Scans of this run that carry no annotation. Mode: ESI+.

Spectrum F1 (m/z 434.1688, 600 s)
Product m/z;INTENSITY
237.073;30.8
385.089;100.0
416.972;20.8

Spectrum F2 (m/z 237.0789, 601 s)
Product m/z;INTENSITY
104.041;81.1
105.088;11.4
111.127;4.5
113.073;6.8
123.108;11.5
125.044;3.4
151.077;4.0
171.108;4.4
173.123;3.1
177.110;14.2
178.785;25.6
191.091;3.1
195.150;9.1
201.153;4.3
218.235;12.2
219.165;100.0

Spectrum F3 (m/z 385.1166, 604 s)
Product m/z;INTENSITY
146.093;5.6
149.045;11.1
163.061;100.0
181.071;20.5
237.080;4.6
281.052;23.0
297.046;4.8
299.062;17.1
385.118;3.9

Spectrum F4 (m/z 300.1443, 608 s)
Product m/z;INTENSITY
96.992;9.3
100.853;7.2
159.165;6.2
163.852;6.0
167.151;28.2
168.089;4.7
178.057;34.9
180.078;10.2
193.098;7.1
204.041;6.7
212.229;5.5
219.105;5.6
236.244;8.3
240.100;28.7
241.188;17.8
241.995;12.5
254.202;21.4
258.168;15.8
264.208;27.2
272.226;21.9
282.242;98.7
283.165;100.0

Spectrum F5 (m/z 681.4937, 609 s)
Product m/z;INTENSITY
176.985;4.1
221.048;8.3
243.069;4.7
265.119;5.0
295.796;6.1
333.861;6.5
341.307;8.7
355.670;9.7
356.364;3.5
377.892;11.1
385.261;11.8
399.783;9.9
421.744;3.7
493.852;3.9
538.294;4.6
546.918;44.1
596.390;4.2
629.041;14.4
651.015;10.6
664.292;8.8
665.028;4.2
673.042;100.0

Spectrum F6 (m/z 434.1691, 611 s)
Product m/z;INTENSITY
237.026;32.5
385.045;100.0
415.270;6.1
416.409;9.6
417.096;20.1

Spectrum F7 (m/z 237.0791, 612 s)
Product m/z;INTENSITY
97.100;4.4
99.101;3.8
104.042;29.4
105.063;6.6
137.001;4.8
151.178;5.0
159.144;6.6
163.140;4.0
172.042;3.1
175.095;6.9
177.148;10.8
179.086;26.5
191.148;4.2
195.186;5.8
201.122;6.7
219.174;100.0
220.088;6.7

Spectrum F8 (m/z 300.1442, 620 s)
Product m/z;INTENSITY
99.067;4.2
109.069;6.2
167.036;10.6
169.028;11.2
173.111;6.2
182.172;5.9
187.054;6.1
199.962;4.5
201.162;6.1
220.168;12.4
223.103;15.8
226.212;7.1
226.887;4.6
241.295;15.6
242.092;14.4
244.188;14.7
258.032;5.6
259.133;12.3
265.130;9.1
272.004;4.9
282.129;64.0
283.119;100.0

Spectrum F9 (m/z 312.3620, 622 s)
Product m/z;INTENSITY
138.059;12.3
140.095;12.1
152.198;12.8
165.119;11.9
169.143;13.5
181.217;15.1
189.083;16.4
202.011;12.2
230.165;13.6
238.158;16.9
249.981;11.0
251.118;10.2
252.057;13.3
253.188;19.4
254.090;23.4
255.179;13.3
270.097;15.7
271.177;64.5
276.262;28.0
277.210;12.9
294.263;100.0
295.215;39.7

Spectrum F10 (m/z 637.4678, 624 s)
Product m/z;INTENSITY
251.743;3.4
273.756;4.0
333.793;3.1
341.256;4.8
385.345;4.3
399.693;4.1
494.192;3.1
502.723;15.4
503.340;4.3
581.158;48.4
585.023;8.4
606.809;3.9
619.441;4.7
620.368;7.0
628.955;100.0

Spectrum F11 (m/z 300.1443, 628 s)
Product m/z;INTENSITY
94.982;27.2
97.120;19.3
114.032;15.0
137.089;12.3
151.981;24.0
154.056;13.5
155.111;19.2
163.139;13.2
164.969;63.0
168.180;13.9
171.830;39.6
177.130;21.7
210.834;17.3
216.009;16.7
255.067;16.6
257.092;24.9
258.184;22.0
259.271;12.3
264.904;46.8
271.190;15.7
282.178;100.0
283.057;87.5

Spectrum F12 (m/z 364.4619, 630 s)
Product m/z;INTENSITY
135.133;8.5
175.132;10.5
191.166;8.8
211.155;10.2
220.998;7.3
262.222;10.3
280.277;7.8
294.242;8.0
301.153;7.1
304.248;15.9
305.245;23.9
306.894;9.2
308.156;11.5
309.231;7.5
320.716;15.9
322.992;14.4
328.378;14.1
336.309;13.0
346.231;85.3
347.334;100.0
348.284;11.5
353.211;7.1

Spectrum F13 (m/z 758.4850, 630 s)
Product m/z;INTENSITY
146.981;3.6
149.044;6.5
184.073;76.9
187.149;3.2
221.083;3.7
281.051;10.4
299.062;5.9
306.092;3.2
341.014;4.1
355.071;5.1
376.132;3.2
415.037;8.4
561.835;3.0
575.427;100.0
625.331;3.1
699.422;64.8
699.909;9.1
702.398;3.9
758.494;29.8

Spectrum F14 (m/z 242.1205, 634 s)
Product m/z;INTENSITY
111.107;6.1
123.028;6.7
135.154;6.0
156.103;6.8
156.955;5.4
158.064;5.3
168.934;10.0
170.173;13.2
181.140;14.6
182.039;63.1
183.030;12.2
183.973;8.3
185.204;7.8
196.024;10.9
199.101;9.4
200.065;10.0
201.094;6.0
207.156;13.9
212.173;4.8
214.056;9.5
224.164;100.0
225.157;44.0

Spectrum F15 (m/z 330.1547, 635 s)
Product m/z;INTENSITY
97.040;3.4
137.089;5.4
186.056;32.4
187.108;4.7
197.021;3.9
207.093;100.0
253.132;4.8
254.028;4.5
255.216;9.5
256.296;10.6
258.276;3.4
270.236;7.8
272.196;8.2
294.096;3.5
295.178;6.8
312.306;17.6
313.193;23.3

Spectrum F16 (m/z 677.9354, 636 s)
Product m/z;INTENSITY
184.073;41.2
328.834;14.4
343.131;9.6
357.147;12.5
357.439;15.8
371.163;8.5
375.451;4.1
376.456;100.0
377.456;3.3

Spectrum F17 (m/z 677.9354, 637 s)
Product m/z;INTENSITY
184.003;28.4
357.427;6.5
358.438;100.0
371.234;6.1
376.423;7.3
592.939;6.7
617.440;5.1
618.432;5.4
619.453;7.7
620.466;8.2
659.594;8.5
660.536;6.5
661.418;26.6

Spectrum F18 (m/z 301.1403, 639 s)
Product m/z;INTENSITY
155.088;4.2
156.061;4.3
161.036;11.6
169.062;5.8
201.138;3.1
211.258;3.9
240.174;100.0
243.073;12.1
245.106;10.2
255.178;9.5
273.122;8.8
283.177;24.2
284.337;4.0
284.948;7.1

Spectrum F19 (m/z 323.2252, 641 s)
Product m/z;INTENSITY
109.079;5.1
123.047;6.5
151.124;6.6
165.135;11.0
169.031;5.7
179.007;10.0
193.073;5.2
221.097;5.9
235.169;11.9
238.994;7.4
249.151;5.2
261.218;5.0
262.130;15.9
263.143;19.2
265.096;19.9
277.021;8.5
279.212;4.8
281.109;6.4
287.252;10.3
291.236;6.9
305.198;100.0
306.100;4.8

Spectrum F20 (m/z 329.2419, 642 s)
Product m/z;INTENSITY
73.085;10.8
122.983;13.5
136.978;39.1
137.967;16.7
181.092;18.7
183.138;17.6
186.125;34.6
195.170;11.8
197.072;38.1
206.123;9.6
251.124;13.9
252.980;42.0
255.071;100.0
268.277;78.8
269.147;20.7
271.162;10.5
272.308;11.8
283.280;25.4
288.266;11.8
310.270;11.6
311.268;81.1
312.274;23.9

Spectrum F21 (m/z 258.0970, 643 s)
Product m/z;INTENSITY
86.064;6.7
99.979;13.5
116.019;5.9
123.951;7.9
131.058;8.1
137.021;19.8
146.158;7.7
151.093;6.7
153.097;6.6
156.032;7.6
161.082;8.6
180.192;7.4
198.088;15.9
199.144;14.2
200.025;15.0
212.019;9.4
213.072;9.1
216.122;12.2
222.263;13.8
223.122;18.8
240.222;78.3
241.172;100.0

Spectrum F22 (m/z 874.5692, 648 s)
Product m/z;INTENSITY
384.416;14.6
399.225;11.9
589.455;13.1
590.249;21.1
691.621;12.2
698.472;13.0
704.616;18.5
731.292;12.8
745.414;13.4
771.518;11.5
789.330;74.4
790.342;40.4
806.582;12.5
814.785;27.0
815.484;92.2
817.404;25.4
824.537;12.4
836.470;21.3
838.688;39.8
842.505;13.7
856.583;100.0
857.631;23.6

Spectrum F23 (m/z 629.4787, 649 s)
Product m/z;INTENSITY
301.221;15.2
351.270;25.6
415.209;19.5
416.235;18.0
439.154;16.1
497.199;24.2
499.398;29.7
511.293;13.5
541.605;22.3
544.101;55.2
545.118;57.3
555.339;19.2
567.053;19.2
569.281;47.6
570.626;14.6
571.328;48.2
573.383;19.6
584.560;14.6
593.303;20.4
594.432;13.9
611.454;100.0
612.492;58.8

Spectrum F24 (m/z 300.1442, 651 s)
Product m/z;INTENSITY
105.986;12.0
131.007;17.1
138.096;31.7
160.096;15.8
171.096;12.2
175.133;8.1
181.160;16.5
199.015;44.4
202.027;26.7
203.200;28.4
212.263;8.9
235.213;35.7
240.257;30.6
241.182;29.2
253.166;20.7
254.015;28.4
258.173;11.2
264.212;48.3
272.099;17.6
282.195;94.3
283.219;100.0
291.781;23.6

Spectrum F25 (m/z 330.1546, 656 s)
Product m/z;INTENSITY
123.046;4.6
145.067;11.1
168.967;4.5
186.081;26.4
186.968;3.7
202.162;4.2
207.035;100.0
213.111;3.0
256.014;6.0
258.131;4.0
268.221;21.5
269.171;16.4
270.106;5.3
272.172;12.6
286.077;3.3
288.130;3.3
311.227;6.0
312.180;44.3
313.148;18.8

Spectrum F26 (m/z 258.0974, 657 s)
Product m/z;INTENSITY
106.085;6.0
107.023;8.3
139.053;6.5
155.178;5.7
166.007;4.0
168.131;4.3
182.020;5.0
184.179;6.1
195.044;6.3
196.949;11.2
198.119;22.5
199.182;8.9
202.080;4.5
212.166;9.8
216.060;17.0
222.241;9.6
223.068;26.7
225.885;12.8
240.211;50.0
241.214;100.0
245.831;8.6
248.796;13.2

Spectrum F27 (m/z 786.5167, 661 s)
Product m/z;INTENSITY
184.030;72.1
311.204;29.2
350.198;45.0
568.267;66.5
619.585;19.6
645.573;22.6
663.438;20.2
679.026;19.1
692.850;22.2
699.432;17.4
701.267;100.0
702.170;49.9
725.605;46.6
727.547;27.8
728.705;44.6
730.219;26.6
740.580;18.3
751.141;20.6
752.256;25.4
754.398;41.8
768.449;90.9
769.528;60.2

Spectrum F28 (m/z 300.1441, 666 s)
Product m/z;INTENSITY
100.045;3.8
113.029;9.1
137.141;18.1
138.962;6.1
142.930;3.9
168.031;18.2
170.164;6.8
178.196;5.5
184.914;8.2
197.958;4.0
209.199;8.9
226.263;17.8
234.166;7.0
239.035;3.6
240.151;9.7
245.189;8.5
252.953;5.0
259.026;3.3
265.135;12.6
272.246;11.4
282.278;33.3
283.185;100.0

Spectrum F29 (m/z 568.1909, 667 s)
Product m/z;INTENSITY
111.130;42.4
131.166;48.4
133.087;61.4
136.156;39.4
179.782;43.2
185.061;47.3
211.115;44.1
240.177;47.5
281.052;100.0
306.854;89.3
355.072;84.6
374.297;45.1
413.693;46.2
441.300;61.8
503.616;53.3

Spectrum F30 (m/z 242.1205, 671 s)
Product m/z;INTENSITY
80.933;14.6
108.088;11.3
143.097;8.7
154.118;5.0
155.955;6.9
158.004;5.2
162.191;7.8
168.151;9.1
169.110;6.7
170.091;5.8
182.041;66.5
184.032;5.6
196.118;22.8
197.064;13.7
200.072;7.0
200.992;13.4
206.231;21.8
213.996;9.3
222.988;13.2
224.044;100.0
225.072;53.0
227.160;5.0

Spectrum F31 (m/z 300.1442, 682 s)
Product m/z;INTENSITY
81.041;9.0
92.959;3.9
105.989;3.6
123.103;6.4
125.091;7.1
144.072;5.1
147.191;26.6
153.187;3.5
168.090;7.8
178.184;8.7
206.133;3.3
209.142;5.5
225.923;11.9
240.144;21.5
251.258;8.0
252.961;4.0
258.093;7.0
266.298;13.2
271.936;6.8
282.306;50.2
283.174;100.0
284.685;15.7

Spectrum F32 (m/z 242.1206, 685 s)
Product m/z;INTENSITY
80.941;3.1
135.008;5.6
137.083;3.8
154.162;7.1
169.016;10.7
170.077;3.4
172.172;8.3
181.141;7.7
182.093;92.4
182.781;17.2
184.208;13.2
197.992;4.3
205.182;4.9
213.076;3.8
214.128;20.1
219.036;4.8
222.823;8.6
224.028;100.0
225.128;45.2

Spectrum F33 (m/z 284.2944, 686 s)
Product m/z;INTENSITY
99.983;9.4
115.127;10.2
122.162;22.9
133.163;11.0
138.117;13.7
142.054;11.9
152.084;14.6
178.127;19.0
198.974;14.7
199.862;38.5
205.110;9.8
224.140;33.9
239.227;10.2
242.154;11.3
246.025;7.9
248.243;27.5
249.284;24.2
254.136;17.1
256.222;29.1
266.150;100.0
267.246;54.9
284.292;67.6

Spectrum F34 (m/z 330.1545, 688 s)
Product m/z;INTENSITY
123.089;4.4
124.105;5.8
145.098;4.5
168.988;4.4
185.898;30.5
187.102;11.1
207.056;100.0
238.238;4.7
244.308;4.1
244.975;4.1
248.268;3.9
254.156;8.6
258.137;7.2
268.172;16.5
269.160;10.7
271.260;4.2
272.136;11.8
288.318;5.9
295.133;6.3
311.221;4.2
312.151;17.5
313.158;32.1

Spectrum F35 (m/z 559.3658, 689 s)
Product m/z;INTENSITY
293.154;7.0
319.239;6.8
333.242;7.0
371.348;6.9
375.359;7.6
411.271;7.4
415.383;8.5
417.420;13.5
425.381;6.8
429.300;7.6
447.345;10.9
461.353;7.7
475.270;10.2
489.327;7.0
503.230;37.0
505.442;6.6
523.312;37.1
540.523;8.2
541.423;100.0
542.398;7.3
550.476;10.0
559.374;19.6

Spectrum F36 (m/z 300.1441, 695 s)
Product m/z;INTENSITY
108.040;4.4
168.087;9.8
176.138;4.0
184.173;7.0
187.216;3.3
193.032;5.7
195.178;10.6
199.214;5.2
213.223;4.6
231.252;6.2
238.122;4.6
239.898;4.9
254.089;3.8
259.076;5.3
265.273;22.5
266.210;3.8
268.198;10.6
272.216;9.3
282.214;12.7
283.311;100.0

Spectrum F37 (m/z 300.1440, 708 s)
Product m/z;INTENSITY
107.091;10.7
122.873;11.9
128.044;32.4
142.978;7.6
158.130;13.6
162.137;17.5
168.047;22.0
176.959;12.7
178.966;8.1
189.048;10.1
193.238;11.7
205.091;6.7
211.120;7.7
241.085;20.5
242.116;10.9
252.096;9.2
254.207;15.8
256.124;6.8
259.175;9.4
264.713;20.9
282.298;76.1
283.205;100.0

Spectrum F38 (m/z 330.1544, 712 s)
Product m/z;INTENSITY
73.040;5.6
123.082;8.8
145.052;6.8
186.033;31.0
202.945;4.2
207.072;100.0
211.153;5.5
244.205;3.4
244.989;4.7
254.113;8.9
258.108;10.9
268.190;31.5
269.321;4.4
270.139;13.4
271.124;5.2
272.191;8.3
273.166;4.8
295.018;16.5
297.892;5.0
311.376;9.3
312.308;21.6
313.221;27.6

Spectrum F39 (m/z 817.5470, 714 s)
Product m/z;INTENSITY
219.076;10.9
575.244;5.1
576.183;100.0
632.184;92.0
688.257;13.7

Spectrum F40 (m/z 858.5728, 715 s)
Product m/z;INTENSITY
184.028;19.4
524.274;7.7
673.214;8.3
686.361;7.1
688.524;9.4
718.344;20.4
746.740;13.0
755.632;9.3
773.214;33.4
798.510;10.2
799.476;23.0
800.274;9.6
802.361;67.0
813.298;8.7
814.468;7.7
822.602;28.5
824.390;11.3
826.503;7.7
839.806;23.9
840.451;100.0
841.448;8.3
853.451;7.8

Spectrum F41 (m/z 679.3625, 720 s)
Product m/z;INTENSITY
292.139;25.6
343.095;25.4
416.190;18.9
423.230;16.0
445.277;16.9
450.194;32.5
488.384;19.6
513.230;16.5
535.549;20.6
543.062;15.4
547.529;16.4
561.430;24.5
575.203;18.0
586.368;28.0
603.254;15.4
605.365;17.0
619.422;16.8
621.244;29.3
623.367;52.6
626.439;20.3
661.387;100.0
662.411;96.2

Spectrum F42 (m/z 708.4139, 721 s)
Product m/z;INTENSITY
184.102;7.2
621.328;100.0
622.570;13.9
623.456;9.8
648.281;4.4
664.542;3.1
678.007;3.6
689.568;3.0
690.500;24.6
691.452;4.5

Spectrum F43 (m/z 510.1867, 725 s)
Product m/z;INTENSITY
175.016;3.1
223.052;98.9
224.055;42.3
237.080;100.0
238.080;35.2
239.076;82.4
241.063;9.6
242.066;4.1
279.114;22.5
280.118;15.9
297.125;7.5
298.128;6.7
313.094;3.8
397.060;13.8
398.064;11.2
453.123;40.0
454.126;44.0
510.188;70.5

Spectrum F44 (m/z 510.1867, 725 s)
Product m/z;INTENSITY
223.096;5.7
237.012;18.2
238.022;9.3
239.027;16.6
279.000;3.8
453.041;32.8
454.066;41.7
460.246;6.6
461.062;100.0

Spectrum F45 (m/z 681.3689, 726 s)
Product m/z;INTENSITY
385.270;6.5
397.135;7.9
451.101;8.3
491.367;7.2
500.522;7.7
551.258;7.9
561.260;9.3
565.254;6.8
590.800;11.0
593.430;8.9
596.429;12.4
618.453;8.1
619.386;6.6
621.292;31.1
622.333;100.0
623.422;17.1
625.159;14.2
645.209;6.8
649.457;9.1
662.648;17.3
663.483;19.5
673.000;14.1

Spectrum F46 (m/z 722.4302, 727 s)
Product m/z;INTENSITY
184.046;6.2
255.186;4.1
343.168;6.2
371.118;4.3
388.928;4.8
393.429;4.8
552.869;4.3
560.404;5.0
577.503;4.2
586.465;9.2
603.406;4.6
621.460;5.9
637.366;21.3
659.345;5.2
661.694;6.2
662.437;9.0
664.715;5.4
677.441;5.2
686.505;9.5
695.236;4.7
705.308;100.0
711.061;4.1

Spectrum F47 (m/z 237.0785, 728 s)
Product m/z;INTENSITY
103.948;63.0
105.089;9.4
109.123;11.0
120.980;5.1
135.077;3.8
137.077;5.3
139.139;5.6
153.128;4.3
159.069;4.2
160.031;3.7
163.045;5.4
165.079;4.1
177.142;22.9
179.010;22.2
181.144;5.3
191.143;8.8
201.177;10.5
209.222;8.6
209.859;4.7
218.232;24.6
219.251;100.0
220.152;3.5

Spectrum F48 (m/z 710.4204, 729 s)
Product m/z;INTENSITY
140.164;9.8
236.760;12.1
296.130;13.1
382.346;9.5
439.281;12.4
455.739;11.4
625.419;100.0
625.875;11.8
683.231;59.4
694.706;12.5

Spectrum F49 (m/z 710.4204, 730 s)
Product m/z;INTENSITY
215.137;10.2
521.513;13.4
552.297;8.0
573.968;13.5
579.501;16.5
600.466;7.5
613.620;8.3
621.364;26.7
622.297;10.3
623.473;23.9
624.661;14.4
625.531;100.0
632.551;7.5
636.276;8.6
650.427;29.1
651.695;7.7
652.508;11.2
675.616;7.6
683.350;29.7
685.223;15.5
692.560;39.9
693.473;80.7

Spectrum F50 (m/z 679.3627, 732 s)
Product m/z;INTENSITY
346.398;16.2
357.347;14.5
377.203;38.1
390.280;30.4
406.201;20.3
428.221;16.7
494.222;18.0
529.221;38.8
543.068;20.7
559.423;17.7
565.331;17.8
586.344;15.0
592.517;14.6
594.668;26.2
603.691;23.2
612.371;14.1
616.705;14.6
619.630;70.8
621.354;83.2
631.506;19.8
661.496;95.7
662.479;100.0

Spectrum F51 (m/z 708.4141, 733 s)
Product m/z;INTENSITY
416.441;13.8
457.058;23.6
519.383;13.5
535.483;15.5
559.239;23.7
596.578;13.6
603.579;21.3
621.357;100.0
622.366;37.9
623.265;50.9
625.480;14.7
640.466;18.5
645.395;24.7
648.638;37.9
650.420;19.5
653.075;13.5
662.480;18.5
663.523;15.8
672.678;45.0
689.520;18.1
690.643;31.6
691.385;85.1

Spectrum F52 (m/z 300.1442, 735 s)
Product m/z;INTENSITY
121.894;4.7
124.085;6.1
131.947;5.5
184.193;9.4
186.214;5.5
200.149;14.6
208.201;13.2
212.130;4.9
221.197;18.2
232.202;11.6
240.053;8.5
241.129;13.2
244.234;41.0
255.165;15.3
256.290;20.9
258.187;16.1
263.295;5.1
264.277;6.1
265.020;8.5
282.125;41.8
283.113;100.0
285.251;6.1

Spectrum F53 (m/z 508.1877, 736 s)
Product m/z;INTENSITY
237.075;42.5
283.202;3.6
311.097;4.8
453.207;8.4
458.273;5.4
459.104;100.0
489.417;6.2
490.458;12.6
491.330;5.2

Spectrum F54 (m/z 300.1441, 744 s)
Product m/z;INTENSITY
127.061;14.1
151.173;9.4
168.045;8.0
173.032;27.3
188.115;12.2
200.131;15.1
201.177;10.2
213.921;13.3
216.941;9.2
218.064;12.8
219.117;10.1
240.112;26.4
241.991;18.1
244.015;13.1
254.252;13.0
258.192;22.8
259.174;10.3
265.135;26.3
270.112;9.0
273.132;20.0
282.192;69.0
283.153;100.0

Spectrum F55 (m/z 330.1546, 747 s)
Product m/z;INTENSITY
145.053;6.8
186.072;29.1
187.125;4.0
188.199;7.0
189.133;3.6
207.152;100.0
213.146;5.6
218.031;4.0
244.828;5.4
252.968;3.5
256.179;8.1
258.164;5.9
267.224;4.1
268.175;15.3
269.225;17.8
271.035;3.9
272.235;16.4
284.311;5.8
288.115;4.4
295.093;6.0
312.216;19.6
313.212;18.9

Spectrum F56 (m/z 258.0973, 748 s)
Product m/z;INTENSITY
95.085;3.4
106.087;3.6
111.092;5.0
117.041;5.6
124.122;3.6
127.088;4.5
137.078;9.3
139.088;4.7
164.876;5.5
168.066;3.8
180.132;4.9
182.235;4.6
190.170;9.6
197.904;15.2
199.129;9.7
214.004;24.9
215.050;4.1
216.088;13.2
223.130;3.6
240.107;59.6
241.051;100.0

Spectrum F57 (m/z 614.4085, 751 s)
Product m/z;INTENSITY
415.276;29.2
529.031;14.0
529.952;6.2
555.973;9.1
572.439;7.9
579.254;11.9
584.438;11.1
595.697;13.2
596.457;38.9
597.373;100.0

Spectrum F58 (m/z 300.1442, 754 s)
Product m/z;INTENSITY
81.103;12.4
96.078;5.9
100.087;9.3
112.904;6.4
114.035;7.1
138.116;10.2
144.915;5.7
152.169;12.5
168.116;14.7
176.223;36.8
185.055;25.1
197.004;6.7
209.145;25.3
225.064;20.2
242.093;20.2
253.258;9.4
264.236;17.8
266.168;6.5
270.201;7.0
282.313;77.3
283.287;100.0
286.047;8.2

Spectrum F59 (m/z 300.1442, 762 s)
Product m/z;INTENSITY
152.094;11.9
167.069;5.9
176.823;11.5
179.003;12.8
194.165;18.1
195.065;4.6
226.177;19.5
226.853;5.6
230.165;5.8
240.091;19.9
241.020;17.9
242.250;8.8
243.030;21.6
247.170;5.3
250.189;4.8
254.247;20.9
264.230;72.0
265.268;23.9
272.093;27.7
282.262;39.2
283.136;100.0
283.996;14.8

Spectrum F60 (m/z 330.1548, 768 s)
Product m/z;INTENSITY
108.044;3.2
145.070;6.7
165.167;5.2
186.158;21.8
187.201;5.2
198.050;4.4
207.078;100.0
245.059;4.2
252.209;3.2
256.245;3.5
258.212;5.2
268.330;24.3
270.233;4.1
271.272;4.5
272.273;10.7
294.161;3.2
295.126;6.0
311.131;7.3
312.340;18.1
313.205;28.1

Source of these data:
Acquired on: LTQ Velos ETD
Sample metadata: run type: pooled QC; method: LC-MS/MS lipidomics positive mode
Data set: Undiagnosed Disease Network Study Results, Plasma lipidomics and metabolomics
